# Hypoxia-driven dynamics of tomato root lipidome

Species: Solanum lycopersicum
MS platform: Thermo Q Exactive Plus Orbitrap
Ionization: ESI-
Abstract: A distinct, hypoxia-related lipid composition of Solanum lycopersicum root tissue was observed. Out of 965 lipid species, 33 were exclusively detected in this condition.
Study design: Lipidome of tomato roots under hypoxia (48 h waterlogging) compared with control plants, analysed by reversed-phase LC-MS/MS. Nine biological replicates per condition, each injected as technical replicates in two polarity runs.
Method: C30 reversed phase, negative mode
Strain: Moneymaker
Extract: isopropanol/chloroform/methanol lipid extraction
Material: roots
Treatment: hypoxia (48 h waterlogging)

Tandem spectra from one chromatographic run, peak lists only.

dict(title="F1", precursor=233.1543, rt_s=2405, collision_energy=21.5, moz=np.array([83.0486,93.1155,145.0138,233.1543]), i=np.array([2,2,2,100]))

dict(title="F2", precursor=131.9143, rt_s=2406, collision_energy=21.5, moz=np.array([70.9537,99.9243,100.9322,115.9193]), i=np.array([5,17,5,100]))

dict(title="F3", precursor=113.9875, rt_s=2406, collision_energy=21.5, moz=np.array([68.9942,69.9976,97.9297,113.9874]), i=np.array([100,80,66,22]))

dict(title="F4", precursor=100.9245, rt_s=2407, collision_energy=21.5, moz=np.array([70.9739,83.9291,84.9289,100.9245]), i=np.array([1,1,1,100]))

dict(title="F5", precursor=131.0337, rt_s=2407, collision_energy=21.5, moz=np.array([87.0434,99.9242,113.9249,131.0337]), i=np.array([25,78,100,18]))

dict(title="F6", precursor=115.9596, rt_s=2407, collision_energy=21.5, moz=np.array([99.9243,115.9574]), i=np.array([100,6]))

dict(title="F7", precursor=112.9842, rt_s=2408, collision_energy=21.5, moz=np.array([68.9942,70.3681,112.9842]), i=np.array([100,2,11]))

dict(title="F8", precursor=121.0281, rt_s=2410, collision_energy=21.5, moz=np.array([50.9304,78.9271,80.9784,94.0285,110.9437,121.0281]), i=np.array([5,5,5,8,6,100]))

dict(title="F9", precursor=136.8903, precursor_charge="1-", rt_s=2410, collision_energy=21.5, moz=np.array([51.0430,93.0331,136.8905]), i=np.array([3,10,100]))

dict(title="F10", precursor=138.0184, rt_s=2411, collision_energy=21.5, moz=np.array([54.5608,56.4491,71.1268,71.1282,71.1324,88.2704,91.2143,95.9074,138.0184]), i=np.array([7,7,11,10,20,7,8,8,100]))

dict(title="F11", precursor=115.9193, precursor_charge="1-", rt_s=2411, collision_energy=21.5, moz=np.array([70.7393,99.9243,115.9193]), i=np.array([3,12,100]))

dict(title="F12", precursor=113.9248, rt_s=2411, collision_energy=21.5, moz=np.array([68.9941,69.9975,97.9300,113.9248]), i=np.array([18,17,11,100]))

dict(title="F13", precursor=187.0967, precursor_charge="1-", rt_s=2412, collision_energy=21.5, moz=np.array([97.9297,98.9376,99.9242,109.9224,113.9248,116.0364,125.0956,142.9279,153.9434,158.8920,159.8930,187.0965]), i=np.array([10,10,6,4,24,4,42,9,4,6,6,100]))

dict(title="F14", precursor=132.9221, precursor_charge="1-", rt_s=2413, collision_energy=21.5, moz=np.array([100.9321,115.9193,116.9194,132.9220]), i=np.array([7,100,4,20]))

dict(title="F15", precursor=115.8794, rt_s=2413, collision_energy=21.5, moz=np.array([99.9243,115.8776]), i=np.array([100,6]))

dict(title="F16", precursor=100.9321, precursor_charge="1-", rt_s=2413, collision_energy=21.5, moz=np.array([99.9243,100.9024,100.9245,100.9321,100.9656]), i=np.array([43,1,53,100,1]))

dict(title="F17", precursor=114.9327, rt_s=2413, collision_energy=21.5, moz=np.array([68.9940,97.9298,99.9243,114.9326]), i=np.array([7,8,72,100]))

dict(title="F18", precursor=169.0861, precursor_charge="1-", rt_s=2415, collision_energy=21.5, moz=np.array([71.0489,125.0959,149.0038,169.0864]), i=np.array([9,100,8,30]))

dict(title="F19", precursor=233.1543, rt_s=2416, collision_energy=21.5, moz=np.array([188.9420,198.1760,233.1542]), i=np.array([4,2,100]))

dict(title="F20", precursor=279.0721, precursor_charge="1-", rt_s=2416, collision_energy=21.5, moz=np.array([67.9763,129.0180,181.8769,261.8953]), i=np.array([48,100,42,48]))

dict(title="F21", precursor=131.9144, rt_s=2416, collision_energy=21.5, moz=np.array([99.9242,100.9321,115.9193]), i=np.array([18,5,100]))

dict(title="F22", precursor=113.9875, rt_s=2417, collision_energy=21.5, moz=np.array([68.9942,69.9975,70.9528,97.9299,113.9875]), i=np.array([100,82,40,74,22]))

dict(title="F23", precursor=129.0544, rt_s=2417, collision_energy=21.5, moz=np.array([82.0893,85.0285,99.9245,129.0547]), i=np.array([59,96,100,89]))

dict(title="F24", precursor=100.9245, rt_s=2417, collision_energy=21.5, moz=np.array([71.0228,83.9294,100.9245]), i=np.array([4,1,100]))

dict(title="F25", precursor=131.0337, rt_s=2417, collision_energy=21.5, moz=np.array([63.0478,65.9054,85.0642,87.0437,98.9380,99.9242,113.9247,113.9677,131.0340]), i=np.array([6,5,8,23,8,77,100,6,19]))

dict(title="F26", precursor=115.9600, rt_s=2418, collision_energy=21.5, moz=np.array([99.9242,115.9618]), i=np.array([100,5]))

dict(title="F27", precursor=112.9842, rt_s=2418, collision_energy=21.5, moz=np.array([68.9942,112.9842]), i=np.array([100,10]))

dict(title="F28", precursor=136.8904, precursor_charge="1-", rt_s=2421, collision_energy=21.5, moz=np.array([93.0331,93.0441,136.8904]), i=np.array([7,4,100]))

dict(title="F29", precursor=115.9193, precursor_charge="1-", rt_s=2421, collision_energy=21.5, moz=np.array([99.9243,115.9193]), i=np.array([10,100]))

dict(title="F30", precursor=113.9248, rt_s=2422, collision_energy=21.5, moz=np.array([62.0188,68.9941,69.9975,71.9913,97.9299,113.9248]), i=np.array([1,15,17,1,12,100]))

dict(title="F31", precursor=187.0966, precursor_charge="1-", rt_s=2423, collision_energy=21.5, moz=np.array([58.0736,97.9299,98.9375,99.9242,113.9246,115.9191,125.0959,126.0994,133.8678,142.8968,142.9279,158.8922,159.8948,187.0967]), i=np.array([3,6,7,6,32,4,53,5,4,5,7,6,4,100]))

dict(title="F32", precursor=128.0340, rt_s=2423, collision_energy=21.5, moz=np.array([53.7069,70.7545,96.0190,116.9656,118.8305,128.0339]), i=np.array([12,87,13,12,12,100]))

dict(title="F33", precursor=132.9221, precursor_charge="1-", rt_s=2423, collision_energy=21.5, moz=np.array([100.9321,115.9193,116.9194,132.9221]), i=np.array([7,100,5,21]))

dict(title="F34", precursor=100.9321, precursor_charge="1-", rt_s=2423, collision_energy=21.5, moz=np.array([72.9971,100.9321]), i=np.array([1,100]))

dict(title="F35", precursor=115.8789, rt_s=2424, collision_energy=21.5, moz=np.array([70.7160,99.9243,115.8805]), i=np.array([10,100,7]))

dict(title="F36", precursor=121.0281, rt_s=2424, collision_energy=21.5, moz=np.array([64.8438,70.3684,70.3726,87.3710,110.8230,117.7362,121.0282]), i=np.array([6,23,31,7,6,7,100]))

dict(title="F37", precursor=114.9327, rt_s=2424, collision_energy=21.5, moz=np.array([68.9941,78.9863,81.9842,86.9404,97.9299,99.9243,114.9326]), i=np.array([6,2,2,2,8,68,100]))

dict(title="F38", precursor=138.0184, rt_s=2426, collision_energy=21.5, moz=np.array([56.9801,74.0165,92.9693,99.9247,110.0053,138.0184]), i=np.array([6,8,7,7,7,100]))

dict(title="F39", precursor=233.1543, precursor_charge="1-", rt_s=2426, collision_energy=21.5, moz=np.array([70.3224,70.7077,131.5306,141.0824,188.9416,233.1543]), i=np.array([12,2,2,2,2,100]))

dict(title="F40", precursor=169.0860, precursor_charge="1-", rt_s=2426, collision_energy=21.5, moz=np.array([83.8687,120.8720,125.0957,134.8931,169.0856]), i=np.array([7,9,100,11,31]))

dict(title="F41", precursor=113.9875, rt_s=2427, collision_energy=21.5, moz=np.array([54.9610,68.9942,69.9976,71.0988,88.9944,97.9299,113.9878]), i=np.array([8,100,99,40,9,93,16]))

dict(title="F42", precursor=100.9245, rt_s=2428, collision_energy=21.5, moz=np.array([67.9932,71.0194,71.0234,100.9245]), i=np.array([1,3,2,100]))

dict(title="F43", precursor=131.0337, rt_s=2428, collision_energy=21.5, moz=np.array([85.0641,87.0438,94.9523,99.9243,113.9248,131.0336]), i=np.array([9,34,8,84,100,20]))

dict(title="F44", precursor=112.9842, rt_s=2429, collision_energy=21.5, moz=np.array([68.9942,70.3339,112.9841]), i=np.array([100,2,10]))

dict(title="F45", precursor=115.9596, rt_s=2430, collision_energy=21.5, moz=np.array([99.9243,115.9614]), i=np.array([100,7]))

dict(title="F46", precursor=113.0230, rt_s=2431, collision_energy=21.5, moz=np.array([68.9942]), i=np.array([100]))

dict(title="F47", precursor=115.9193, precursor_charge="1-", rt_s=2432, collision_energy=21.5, moz=np.array([99.9243,115.9193]), i=np.array([10,100]))

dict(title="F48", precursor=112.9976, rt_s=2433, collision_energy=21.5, moz=np.array([68.9942]), i=np.array([100]))

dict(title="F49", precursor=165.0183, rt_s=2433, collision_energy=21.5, moz=np.array([119.0469,121.0211,121.0282,132.9780]), i=np.array([17,17,100,18]))

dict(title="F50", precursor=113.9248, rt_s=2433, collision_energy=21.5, moz=np.array([68.9942,69.9975,97.9300,108.1177,113.9248]), i=np.array([18,13,9,1,100]))

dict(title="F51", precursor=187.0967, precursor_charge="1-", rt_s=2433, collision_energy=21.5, moz=np.array([87.0714,97.9296,98.9375,99.9244,113.9248,125.0959,142.9276,143.1070,158.8909,187.0968]), i=np.array([4,10,11,11,36,52,9,6,11,100]))
